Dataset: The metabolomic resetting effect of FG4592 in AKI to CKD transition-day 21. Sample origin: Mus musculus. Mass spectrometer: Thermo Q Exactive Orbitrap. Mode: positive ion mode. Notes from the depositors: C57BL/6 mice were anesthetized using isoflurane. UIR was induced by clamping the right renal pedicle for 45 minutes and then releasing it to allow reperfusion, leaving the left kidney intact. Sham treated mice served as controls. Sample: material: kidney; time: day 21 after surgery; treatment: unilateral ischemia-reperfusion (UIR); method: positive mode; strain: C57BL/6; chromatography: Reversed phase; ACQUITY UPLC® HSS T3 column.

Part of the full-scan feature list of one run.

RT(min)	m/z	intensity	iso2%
4.60	160.1	3.3e5	-
4.60	436.3	2.2e5	-
4.63	132.0	5.4e5	-
4.63	129.1	4.8e5	-
4.63	187.1	3.2e5	-
4.63	140.0	3.0e5	-
4.65	205.1	2.4e6	-
4.65	224.1	1.1e6	6
4.65	160.0	8.3e5	20
4.65	158.1	4.5e5	-
4.65	249.1	3.0e5	-
4.65	100.1	2.3e5	-
4.68	137.1	4.0e5	-
4.70	145.0	2.4e6	7
4.70	143.0	9.3e5	-
4.70	196.1	8.1e5	-
4.70	229.2	6.5e5	19
4.70	117.1	2.3e5	-
4.70	168.1	2.1e5	-
4.70	89.1	2.0e5	-
4.73	127.0	2.2e6	-
4.73	171.1	2.0e6	-
4.73	325.2	1.0e6	-
4.73	153.1	4.4e5	-
4.73	99.0	2.6e5	-
4.73	167.1	2.5e5	-
4.73	100.1	2.5e5	-
4.73	84.1	2.1e5	-
4.75	113.0	1.7e6	-
4.75	224.1	1.2e6	-
4.75	138.1	4.2e5	-
4.75	115.1	3.0e5	-
4.75	182.1	2.9e5	-
4.75	235.1	2.5e5	-
4.75	242.1	2.3e5	-
4.75	179.1	2.1e5	-
4.77	136.1	1.6e6	-
4.77	455.1	1.1e6	-
4.77	119.1	5.2e5	-
4.77	129.1	4.8e5	-
4.80	160.0	5.7e5	-
4.80	166.1	4.2e5	-
4.80	140.1	3.9e5	-
4.82	137.1	3.6e5	-
4.85	145.1	2.0e6	-
4.85	362.1	3.9e5	-
4.85	187.1	2.3e5	-
4.85	211.1	2.1e5	-
4.88	199.2	9.7e5	-
4.88	130.1	6.8e5	-
4.88	301.1	6.7e5	-
4.88	115.0	5.0e5	-
4.88	154.0	3.4e5	-
4.88	187.1	2.3e5	-
4.90	102.1	1.1e6	-
4.90	144.1	1.0e6	-
4.90	183.0	8.8e5	-
4.90	114.1	6.5e5	-
4.90	160.0	6.0e5	-
4.90	153.1	5.3e5	-
4.90	153.1	3.7e5	-
4.90	140.1	2.2e5	-
4.92	145.0	2.1e6	-
4.92	102.1	1.7e6	-
4.92	218.1	7.1e5	-
4.92	129.1	5.7e5	-
4.92	83.1	5.1e5	-
4.92	237.2	4.3e5	-
4.92	152.1	2.8e5	-
4.92	142.1	2.7e5	-
4.92	128.0	2.6e5	-
4.92	135.1	2.4e5	-
4.95	205.1	2.3e6	-
4.95	107.1	5.1e5	-
4.95	160.0	4.9e5	-
4.95	246.1	3.9e5	-
4.95	120.1	2.7e5	-
4.95	98.1	2.6e5	-
4.95	115.1	2.2e5	-
4.95	125.1	2.1e5	-
4.98	128.1	1.0e6	-
4.98	194.1	9.2e5	-
4.98	300.1	8.2e5	-
4.98	287.1	6.7e5	-
4.98	146.1	4.2e5	-
4.98	202.1	3.4e5	-
4.98	88.0	3.1e5	-
5.00	205.1	2.3e6	-
5.00	113.0	1.5e6	-
5.00	235.1	5.9e5	-
5.00	140.1	3.5e5	-
5.00	399.1	2.5e5	-
5.03	127.0	2.1e6	-
5.03	128.1	1.2e6	-
5.03	130.1	6.6e5	-
5.03	129.1	5.9e5	-
5.03	264.1	5.6e5	-
5.03	158.1	4.8e5	-
5.03	115.0	4.4e5	-
5.03	155.1	2.3e5	-
5.05	123.1	1.6e6	-
5.05	114.1	6.8e5	-
5.05	160.0	5.9e5	-
5.05	128.1	3.8e5	-
5.05	182.1	3.1e5	-
5.05	169.1	2.7e5	-
5.08	152.1	3.7e6	-
5.08	145.0	1.8e6	-
5.08	138.1	1.7e6	14
5.08	229.2	1.1e6	-
5.08	291.1	6.0e5	-
5.08	132.0	4.9e5	-
5.08	120.1	4.4e5	-
5.08	138.0	4.0e5	-
5.08	187.1	2.6e5	-
5.08	133.1	2.5e5	-
5.10	123.1	1.6e6	-
5.10	138.0	9.7e5	25
5.10	199.2	9.0e5	-
5.10	114.1	5.3e5	-
5.10	115.0	4.7e5	-
5.10	247.1	4.3e5	-
5.10	217.1	3.5e5	-
5.10	636.1	2.8e5	-
5.10	133.1	2.8e5	-
5.10	155.1	2.4e5	-
5.13	143.0	9.1e5	-
5.13	156.0	8.9e5	-
5.13	166.1	4.5e5	-
5.13	102.0	3.9e5	-
5.13	131.1	3.4e5	-
5.13	137.1	3.0e5	-
5.13	152.1	2.9e5	-
5.13	488.2	2.8e5	-
5.13	221.2	2.5e5	-
5.13	211.1	2.5e5	-
5.15	84.1	2.4e6	-
5.15	144.1	7.1e5	-
5.15	186.1	3.2e5	-
5.18	145.0	1.7e6	-
5.18	183.0	1.1e6	-
5.18	129.1	9.8e5	-
5.18	151.1	4.8e5	-
5.18	246.0	2.9e5	-
5.18	163.0	2.6e5	-
5.20	111.1	8.3e5	-
5.20	247.1	6.3e5	-
5.20	107.1	4.7e5	-
5.20	158.1	4.3e5	-
5.20	133.1	3.5e5	-
5.20	182.1	2.8e5	-
5.20	187.1	2.8e5	-
5.20	173.0	2.4e5	-
5.20	154.0	2.3e5	-
5.20	117.1	2.3e5	-
5.22	155.0	1.3e6	-
5.22	199.2	9.2e5	-
5.22	146.1	3.5e5	-
5.25	287.2	8.4e5	-
5.25	399.1	3.3e5	-
5.25	169.1	2.8e5	-
5.25	125.1	2.3e5	-
5.25	168.1	2.1e5	-
5.28	171.1	2.0e6	-
5.28	144.1	8.6e5	-
5.28	90.5	6.3e5	-
5.28	163.0	2.4e5	-
5.28	155.1	2.4e5	-
5.28	100.1	2.2e5	-
5.28	185.1	2.1e5	-
5.30	217.2	3.8e6	-
5.30	194.1	3.6e6	6
5.30	153.0	2.6e6	-
5.30	205.1	2.5e6	-
5.30	123.1	1.7e6	-
5.30	166.1	8.7e5	-
5.30	107.1	5.1e5	-
5.30	262.2	4.0e5	-
5.30	88.1	4.0e5	-
5.30	415.6	3.7e5	-
5.30	394.1	2.5e5	-
5.32	478.1	1.9e6	-
5.32	298.1	1.6e6	-
5.32	126.1	8.5e5	-
5.32	130.1	6.5e5	-
5.32	232.1	4.3e5	-
5.32	99.5	4.0e5	-
5.32	120.1	3.8e5	-
5.32	142.1	2.4e5	-
5.32	306.1	2.2e5	-
5.32	174.1	2.1e5	-
5.32	208.1	2.1e5	-
5.32	271.1	2.1e5	-
5.35	145.1	1.4e6	16
5.35	138.1	4.9e5	-
5.35	112.1	4.1e5	-
5.35	146.1	3.0e5	-
5.35	290.1	2.7e5	-
5.38	101.1	1.9e6	-
5.38	229.2	6.8e5	-
